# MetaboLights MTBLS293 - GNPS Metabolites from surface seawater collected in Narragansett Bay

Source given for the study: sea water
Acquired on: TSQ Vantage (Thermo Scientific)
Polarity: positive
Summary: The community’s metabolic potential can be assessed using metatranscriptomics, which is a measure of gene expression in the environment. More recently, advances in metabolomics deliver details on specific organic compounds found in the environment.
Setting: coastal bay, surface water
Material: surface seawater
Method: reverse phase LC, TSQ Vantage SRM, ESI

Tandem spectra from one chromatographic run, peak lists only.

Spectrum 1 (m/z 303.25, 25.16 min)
strong (>30%): 285.22
medium (5-30%): 242.93 303.14
weak (<5%): 132.88 192.92 204.18 229.23 239.22 247.13 257.17 262.01 271.34 275.30 283.18

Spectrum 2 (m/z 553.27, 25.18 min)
strong (>30%): 235.25 327.11 535.04
medium (5-30%): 179.17 217.29 253.02 309.31 318.56 319.17 492.44 493.27 497.00 514.59 516.91 517.54 524.06 525.54 535.65 553.27
weak (<5%): 199.03 200.34 219.20 227.04 263.43 270.86 272.12 278.22 325.54 363.26 376.28 427.40 432.47 433.37 451.30 511.55 534.29

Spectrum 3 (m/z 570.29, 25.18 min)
strong (>30%): 316.90
medium (5-30%): 327.09 535.18 553.03 570.39
weak (<5%): 235.18 309.37 499.31 552.30

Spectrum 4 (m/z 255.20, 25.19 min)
strong (>30%): 87.94 170.97
medium (5-30%): 127.04 130.10 173.04 205.13 213.14 237.09 255.23
weak (<5%): 84.93 108.96 153.08 166.92 172.29 181.17 194.06 195.15 196.90 199.15 211.23 211.97 214.00 219.17 227.18 238.27 240.23 241.26 242.46

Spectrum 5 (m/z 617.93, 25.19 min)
strong (>30%): 259.07 288.06 297.18 313.56 339.18 382.67 387.35 393.06 405.91 438.64 484.20 498.42 518.42 522.40 535.67 557.39 570.95 571.47 581.20 589.13 598.96 599.63 600.18
medium (5-30%): 231.89 248.07 332.11 347.29 380.87 384.62 399.19 411.91 450.36 501.24 545.01 559.04 607.23

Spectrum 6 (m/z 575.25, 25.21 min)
strong (>30%): 351.19 559.14
medium (5-30%): 185.16 241.27 259.27 333.23 349.14 352.36 375.21 558.20
weak (<5%): 189.33 212.16 231.13 307.33 319.18 320.85 350.24 398.97 399.57 423.25 439.80 485.25 496.89 499.83 504.40 517.39 540.46 560.22

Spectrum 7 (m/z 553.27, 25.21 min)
strong (>30%): 345.28 393.34 435.48 493.32 512.20 517.53 535.14 536.39
medium (5-30%): 260.10 262.82 287.99 319.00 327.29 328.25 336.23 340.01 341.48 349.08 380.84 433.53 444.50 447.35 449.23 454.18 462.25 473.28 486.52 489.75 494.40 495.16 499.68 507.69 513.28 519.53 537.13 553.42

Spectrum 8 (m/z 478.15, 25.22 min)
strong (>30%): 311.19
medium (5-30%): 300.19 396.21 403.26 405.19 418.44 447.02 459.09 459.63 460.49 478.44
weak (<5%): 135.18 168.11 332.30 347.13 363.07 391.41 407.41 420.30 428.34 441.84 447.84 461.09

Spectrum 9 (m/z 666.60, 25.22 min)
strong (>30%): 552.31 584.58 595.80 606.76 607.44 634.99
medium (5-30%): 340.19 345.05 368.11 398.12 413.35 421.25 427.97 439.19 441.19 449.46 515.19 534.28 548.29 564.54 587.44 598.33 623.14 630.11 638.36 648.43
weak (<5%): 278.88 382.25 450.17 482.87

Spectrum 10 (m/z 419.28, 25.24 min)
strong (>30%): 293.13
medium (5-30%): 170.92 294.17 383.19 391.29 401.11 401.89 405.41 419.41
weak (<5%): 155.04 199.93 208.97 213.10 268.00 299.33 334.22 359.41 367.31 402.46

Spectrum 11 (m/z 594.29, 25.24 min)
strong (>30%): 369.26 469.17 475.18 511.29 512.52 519.10 526.66 533.44 534.43 536.12 547.62 558.97 559.57 575.50 576.28 577.17 579.63
medium (5-30%): 213.20 259.39 306.28 327.09 331.46 372.05 419.46 424.37 425.56 440.09 444.24 455.29 468.15 487.37 509.78 517.28 538.29 558.20 585.23

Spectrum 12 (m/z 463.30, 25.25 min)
strong (>30%): 337.19 463.31
medium (5-30%): 199.23 338.24 377.23 380.33 445.30 446.20
weak (<5%): 154.92 167.98 200.18 215.15 239.03 262.06 283.39 286.19 295.16 296.40 312.10 313.12 330.10 347.02 349.08 376.26 378.20 382.16 383.36 389.95 391.18 395.13 397.04 403.33 418.11 427.22 431.29 447.28

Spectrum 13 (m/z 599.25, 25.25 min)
strong (>30%): 373.38 581.24
medium (5-30%): 277.55 341.01 365.38 379.33 422.01 435.25 481.00 501.57 514.98 516.44 530.47 543.36 562.41 580.69
weak (<5%): 241.50 300.45 370.20 372.73 438.21 441.34 463.20 465.00 468.62 510.12 539.39 599.45

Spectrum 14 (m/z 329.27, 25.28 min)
strong (>30%): 237.17 255.17 311.24
medium (5-30%): 219.21 329.23
weak (<5%): 121.09 122.91 135.07 148.99 287.40 297.23

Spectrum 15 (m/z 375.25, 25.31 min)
strong (>30%): 213.12 249.09 375.22
medium (5-30%): 250.29 257.09 292.20 315.21 343.05 347.33 357.02 358.24
weak (<5%): 129.12 141.08 157.91 199.04 203.18 208.18 229.01 248.19 259.15 259.99 278.41 291.07 293.15 301.53 307.35 317.34 318.28 333.14 335.01 339.11 340.46 344.15 357.53 360.19

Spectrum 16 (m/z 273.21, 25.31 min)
strong (>30%): 160.98 198.98 241.05
medium (5-30%): 143.08 216.96 227.95 245.25 255.13 259.14 273.21
weak (<5%): 109.09 110.89 129.06 148.99 165.15 185.07 191.11 230.96 241.61 244.23 252.77 258.03

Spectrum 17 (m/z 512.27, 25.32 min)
strong (>30%): 286.41 307.59 328.06 381.25 386.00 395.31 407.03 413.11 430.45 453.06 476.26 493.74 495.15 503.34 503.90
medium (5-30%): 183.08 212.03 230.47 231.12 249.21 265.25 270.97 354.12 373.28 375.07 375.78 423.28 440.46 481.87 502.53
weak (<5%): 337.25

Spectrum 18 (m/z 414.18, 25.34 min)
strong (>30%): 369.11 397.23 414.42
medium (5-30%): 301.20 354.21 371.19 396.31
weak (<5%): 118.91 158.91 161.09 189.09 212.13 234.12 241.41 263.33 270.33 271.10 288.32 307.11 316.14 353.33 365.46 386.22

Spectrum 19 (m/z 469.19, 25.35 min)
strong (>30%): 356.01 408.42 409.24 451.29 469.35
medium (5-30%): 188.13 227.18 237.01 282.12 285.35 300.09 306.24 306.96 347.20 361.48 386.22 397.40 399.33 405.38 418.98 423.76 425.04 426.18 428.01 433.23 434.06 436.97 450.37 460.57
weak (<5%): 180.95 219.25 271.08 304.58 349.20 350.05 368.42

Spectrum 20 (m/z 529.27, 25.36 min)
strong (>30%): 285.34 303.00 511.23
medium (5-30%): 236.37 261.51 284.81 292.23 330.53 331.03 363.19 375.34 387.47 417.27 421.14 430.34 446.21 450.07 464.54 471.56 473.01 484.58 492.46 493.06 502.53 512.47 513.97 515.03 520.26 529.57
weak (<5%): 252.37 312.28 337.42 392.36 403.16 437.21 461.61

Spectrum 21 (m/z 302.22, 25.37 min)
strong (>30%): 173.13 174.08 256.02
medium (5-30%): 255.12 284.12 302.11
weak (<5%): 166.21 221.04 246.39 266.50 269.06

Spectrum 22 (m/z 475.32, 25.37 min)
strong (>30%): 475.31
medium (5-30%): 414.33 419.14 432.48 433.25 457.21
weak (<5%): 265.17 280.03 293.13 296.21 298.19 305.33 311.26 344.42 348.88 365.36 369.24 375.40 385.33 393.09 401.08 413.28 415.21 431.61 458.15

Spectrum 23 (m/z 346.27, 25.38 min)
strong (>30%): 200.19 239.11 257.28 264.24 346.38
medium (5-30%): 104.97 117.90 121.13 151.14 157.08 167.76 183.25 187.22 198.15 205.45 213.28 214.28 231.14 234.25 254.97 262.32 265.10 273.49 284.31 286.41 294.22 302.20 304.17 311.00 318.15 319.20 328.35 329.38 330.17 331.32
weak (<5%): 200.95

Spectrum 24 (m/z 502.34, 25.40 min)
strong (>30%): 295.10 457.00
medium (5-30%): 317.01 456.47 485.24 502.61
weak (<5%): 351.26 442.39 444.30 484.26 486.41

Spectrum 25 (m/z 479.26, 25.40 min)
strong (>30%): 318.12 367.14
medium (5-30%): 317.14 460.98 479.40
weak (<5%): 156.94 205.13 311.35 312.14 319.44 332.20 359.51 367.97 396.17 398.38 415.77 419.19 443.17 461.72 462.26

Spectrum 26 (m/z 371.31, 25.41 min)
strong (>30%): 128.86 258.98 328.00 329.07
medium (5-30%): 110.93 146.88 240.80 330.10 353.14 354.03 371.30
weak (<5%): 202.25 204.13 227.04 228.35 235.50 251.23 301.49 327.07 335.29

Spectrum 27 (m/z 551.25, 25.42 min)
strong (>30%): 325.16 533.21
medium (5-30%): 341.04 487.83 550.88 551.64
weak (<5%): 215.27 224.97 228.09 239.64 253.27 431.16 469.40 491.37 504.58 507.06 510.11 515.21 532.15

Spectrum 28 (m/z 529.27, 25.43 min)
strong (>30%): 285.26 295.17 511.86 512.57 515.40 516.00
medium (5-30%): 164.94 224.99 236.10 286.11 297.35 318.89 322.17 325.35 327.87 345.37 389.38 400.17 402.45 403.41 406.47 412.24 419.03 438.58 441.28 451.00 455.17 456.66 467.20 485.40 488.23 501.17 514.88 521.54
weak (<5%): 294.53 353.20

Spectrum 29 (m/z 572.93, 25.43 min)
strong (>30%): 316.89 317.99 318.88
medium (5-30%): 270.98 288.96 345.13 573.22
weak (<5%): 205.18 225.27 228.83 253.09 311.23 358.78 409.15 411.21 512.15 514.57 523.48 554.28

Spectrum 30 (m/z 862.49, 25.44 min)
strong (>30%): 827.75 844.59 862.55
medium (5-30%): 562.46 636.56 764.75 801.13 810.36 825.25
weak (<5%): 579.33

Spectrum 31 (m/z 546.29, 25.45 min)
strong (>30%): 511.15 528.53
medium (5-30%): 163.08 285.14 295.11 296.26 302.79 303.30 333.31 364.53 381.23 383.12 384.42 406.51 446.27 471.87 502.50 509.27 529.25 546.53
weak (<5%): 180.96 207.20 209.78 211.96 297.41 301.30 325.80 354.99 361.04 369.37 445.11 467.83 487.45 503.38 505.29 527.41

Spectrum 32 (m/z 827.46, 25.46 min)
strong (>30%): 285.10 317.07 409.25 511.37 573.04 707.47 727.41 809.41
medium (5-30%): 299.29 375.25 459.03 471.24 521.38 662.29 768.46 780.87 783.32 810.75 827.08

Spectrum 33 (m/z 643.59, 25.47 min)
strong (>30%): 604.92 607.11 625.29
medium (5-30%): 336.64 343.10 365.43 375.05 387.20 422.20 444.14 455.12 456.89 476.17 498.37 506.70 512.69 582.43 584.53 597.03 600.57 626.21 643.30
weak (<5%): 237.05 291.04 511.29 575.28 579.21 585.54 607.91 614.87

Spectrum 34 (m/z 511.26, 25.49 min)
strong (>30%): 211.08 285.19 333.00
medium (5-30%): 159.13 190.82 209.03 229.21 264.96 269.22 326.99 366.04 422.20 428.35 429.09 457.36 479.36 493.20
weak (<5%): 226.65 309.41 340.86 345.03 346.28 357.41 365.15 390.81 399.26 411.20 412.90 414.75 421.40 430.33 431.24 448.16 451.32 492.65 493.98

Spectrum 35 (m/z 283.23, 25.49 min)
strong (>30%): 251.06
medium (5-30%): 233.25 241.90 265.21 283.33
weak (<5%): 81.17 108.92 113.13 120.99 131.11 134.06 135.05 155.08 177.15 183.13 215.23 225.21 241.08 247.23

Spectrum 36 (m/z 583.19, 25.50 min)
strong (>30%): 285.23 372.90 523.20 564.38 565.27
medium (5-30%): 198.10 206.07 263.11 280.91 282.29 336.85 349.12 354.98 357.26 375.16 414.99 443.27 455.14 470.48 473.09 481.03 482.28 484.40 491.41 500.54 508.16 509.13 520.35 522.19 536.12 547.10 554.55
weak (<5%): 244.87 296.26 372.07 463.74

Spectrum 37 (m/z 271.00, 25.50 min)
strong (>30%): 225.88
medium (5-30%): 253.04 271.17
weak (<5%): 175.37 196.16 210.91 214.19 225.18 228.23 239.03 252.31

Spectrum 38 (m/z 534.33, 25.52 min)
strong (>30%): 358.08 367.61 391.20 427.34 452.25 474.55 481.11 490.20 506.69 516.64 534.71
medium (5-30%): 165.83 199.92 258.12 337.19 352.04 372.33 379.42 418.32 436.54 438.30 445.17 453.95 461.50 475.19 475.86 477.28 478.44 488.29 491.89 519.12
weak (<5%): 333.00

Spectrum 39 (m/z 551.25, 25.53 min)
strong (>30%): 325.17 326.27 533.25 534.22
medium (5-30%): 341.08 341.89 411.05 465.20 551.52
weak (<5%): 249.06 251.22 284.71 287.49 321.14 331.17 357.33 361.23 431.27 454.34 468.25 493.14 499.41 517.23 535.14 536.18

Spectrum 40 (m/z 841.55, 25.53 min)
strong (>30%): 781.48 783.50 823.28
medium (5-30%): 333.20 409.96 415.80 539.53 583.14 583.95 604.73 634.53 642.99 676.70 780.64 841.59
weak (<5%): 357.67
